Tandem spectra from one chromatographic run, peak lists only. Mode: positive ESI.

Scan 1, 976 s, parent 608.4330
        Mass            I
-------------------------
     107.963           41
     117.090           45
     131.069           43
     176.062          100
     266.920           45
     291.074           59
     299.978           82
     302.956           45
     380.872           52
     436.825           45
     566.563           55
     605.888           50

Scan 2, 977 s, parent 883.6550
        Mass            I
-------------------------
     291.848           11
     293.129            4
     347.178            5
     357.200            5
     431.298            6
     445.257            5
     472.860            4
     505.344            6
     694.831            5
     762.284            6
     816.900            5
     842.993            6
     847.378            9
     883.655          100

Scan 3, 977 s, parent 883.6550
        Mass            I
-------------------------
     254.949            6
     302.072            6
     319.170           10
     617.566            6
     785.636            9
     796.552            9
     802.936            6
     883.656          100

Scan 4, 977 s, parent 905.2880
        Mass            I
-------------------------
     157.123            7
     368.035            5
     525.044            5
     549.926            5
     609.394            5
     634.423            5
     756.989            5
     758.973           10
     783.966            6
     897.187            5
     905.275          100

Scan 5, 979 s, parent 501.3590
        Mass            I
-------------------------
     120.001           81
     191.145           85
     253.078           92
     295.172           73
     295.186           77
     327.014          100
     396.969           69
     418.996           73
     473.248           88

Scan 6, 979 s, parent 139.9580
        Mass            I
-------------------------
      58.026            6
      80.978           27
      82.066            7
      89.040            5
      96.082           15
      98.058            6
     100.077          100
     115.054           15

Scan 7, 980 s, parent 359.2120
        Mass            I
-------------------------
     100.077          100
     117.064           40
     187.012           38
     205.074           36
     218.976           36
     237.143           36
     319.060           75

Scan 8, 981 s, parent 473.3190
        Mass            I
-------------------------
     133.988          100
     156.133           77
     202.992           54
     270.950           46
     293.174           67
     446.243           72
     446.275           51

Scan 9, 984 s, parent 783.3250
        Mass            I
-------------------------
     249.070           45
     259.126           43
     294.940           55
     380.252           67
     397.047           43
     445.049           45
     526.217          100
     562.451           60
     621.430           52
     724.926           48
     743.202           48
     762.159           48

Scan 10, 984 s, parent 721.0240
        Mass            I
-------------------------
     197.023           77
     289.932          100
     315.149           73
     397.229           85
     398.274           69
     478.148           77
     484.952           92
     681.450           92
     700.125           77
     710.807           77

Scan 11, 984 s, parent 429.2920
        Mass            I
-------------------------
     128.081           32
     151.073           32
     158.962           33
     160.053           68
     226.950           32
     258.070           35
     261.139           44
     311.286           47
     367.343           35
     389.344          100

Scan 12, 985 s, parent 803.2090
        Mass            I
-------------------------
      57.026            5
     273.151            5
     355.274            6
     395.753            5
     417.166            7
     511.118            5
     518.335            5
     535.958            6
     619.410            8
     621.934            5
     626.951            6
     671.455            7
     783.030            6
     803.215          100

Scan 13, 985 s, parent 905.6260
        Mass            I
-------------------------
     301.137           30
     379.187           26
     430.083           33
     549.982           26
     731.415           27
     830.040           26
     838.153           50
     869.038           26
     877.578           33
     878.574           28
     898.612           43
     905.635          100

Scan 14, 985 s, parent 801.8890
        Mass            I
-------------------------
     120.008           27
     209.136           36
     401.155           27
     583.386           25
     597.926           27
     632.995           33
     633.035           27
     692.469           82
     718.947           27
     730.635           36
     756.468          100
     761.850           25
     766.740           49
     783.882           90

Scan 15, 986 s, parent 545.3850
        Mass            I
-------------------------
     148.027           83
     219.118          100
     250.897           79
     256.958           79
     278.336           66
     295.064           97
     421.966           66
     499.251           93
     517.282           62

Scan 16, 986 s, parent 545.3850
        Mass            I
-------------------------
     205.029           67
     220.100           85
     229.111           67
     255.021           70
     273.154          100
     275.048           70
     345.160           89
     484.938           93

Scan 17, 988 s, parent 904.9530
        Mass            I
-------------------------
     226.957            8
     255.717           12
     346.094           12
     362.919            8
     429.084            8
     463.824           10
     497.124           13
     557.014           12
     662.212            9
     743.484            8
     783.865           15
     820.793           12
     883.270            9
     904.948          100

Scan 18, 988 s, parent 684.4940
        Mass            I
-------------------------
     216.924           34
     243.931           20
     290.933           20
     381.025           28
     475.008           21
     601.268           24
     649.403           23
     677.458           21
     684.490          100

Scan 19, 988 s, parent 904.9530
        Mass            I
-------------------------
     184.981            8
     203.065           10
     243.943           13
     318.894           10
     395.110            9
     395.902            9
     418.878           11
     505.759            9
     587.945           12
     819.917            9
     888.188            9
     891.019            9
     904.948          100

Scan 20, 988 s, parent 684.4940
        Mass            I
-------------------------
     243.949           87
     265.171           71
     327.915           78
     344.975           62
     361.858           98
     429.098           51
     461.047           49
     474.957           44
     532.126           47
     617.196           53
     665.465           76
     669.044           80
     671.917           47
     673.280          100

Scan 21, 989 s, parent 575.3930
        Mass            I
-------------------------
     144.928           59
     176.062           62
     203.101           69
     218.921           66
     226.963           84
     243.940           81
     270.983          100
     303.178           62
     351.074           66
     405.108           81
     453.790           69
     479.240           69
     483.260           91
     564.494           62

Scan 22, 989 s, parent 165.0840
        Mass            I
-------------------------
      53.039            6
      67.056            7
      72.046            6
      82.060           16
      83.060           23
      95.057            6
     107.057           16
     107.064           16
     107.069            6
     108.051            6
     108.086            6
     124.090          100
     149.094            7
     150.026           11

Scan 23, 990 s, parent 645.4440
        Mass            I
-------------------------
      89.058           45
     265.001           59
     343.052           47
     346.933           41
     407.760          100
     425.139           43
     425.156           75
     591.248           57
     604.992           78

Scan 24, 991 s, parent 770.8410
        Mass            I
-------------------------
     226.948           25
     226.956           13
     303.987            9
     362.924           68
     362.938           52
     430.909          100
     430.932           22
     431.912           11
     431.933           10
     447.889            9
     498.904           42
     567.076            9
     754.243           10
     755.250           22

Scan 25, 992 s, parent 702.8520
        Mass            I
-------------------------
     158.967            2
     226.953          100
     227.965            3
     294.932            3
     302.116            3
     362.927           47
     363.928            7
     363.956            7
     379.916            7
     430.916           39
     438.799            3
     498.901            4
     594.912            2
     657.601            4

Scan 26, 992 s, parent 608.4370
        Mass            I
-------------------------
     200.956           89
     216.923           43
     216.969           36
     226.951           71
     269.038           66
     283.838           37
     294.940           39
     321.049           48
     336.933           36
     337.917           39
     352.898          100
     404.910           41
     472.915           37
     484.147           36

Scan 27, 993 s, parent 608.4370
        Mass            I
-------------------------
     200.936           14
     216.923           78
     226.949          100
     247.165           21
     247.222           15
     271.152           15
     288.923           33
     336.915           23
     337.993           40
     362.918           22
     408.244           16
     564.329           16
     575.303           14
     597.367           19

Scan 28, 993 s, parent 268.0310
        Mass            I
-------------------------
     103.956           52
     127.953           14
     128.947            8
     128.956           16
     144.984           25
     147.082           18
     168.981           74
     186.009           25
     210.009          100
     211.004           88
     211.018           12
     212.008            8
     227.032           19
     227.045           12

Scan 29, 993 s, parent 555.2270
        Mass            I
-------------------------
      90.981            3
     211.003            3
     227.041            3
     268.064           74
     269.068            3
     309.090          100
     310.087           12
     310.101            7
     383.790            3
     385.846            5
     411.841            5
     432.171            4
     468.854            6
     509.013            3

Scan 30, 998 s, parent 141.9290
        Mass            I
-------------------------
      59.934            7
      60.988          100
      82.976           10
     100.949            5
     100.959           15
     102.012            5
     116.060            5

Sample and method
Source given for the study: cover crops
Preparation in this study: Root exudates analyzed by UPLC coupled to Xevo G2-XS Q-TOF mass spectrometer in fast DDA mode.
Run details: material: root exudate
Title: CoverCrop RootExudates LCMS/MS DDA
Accession: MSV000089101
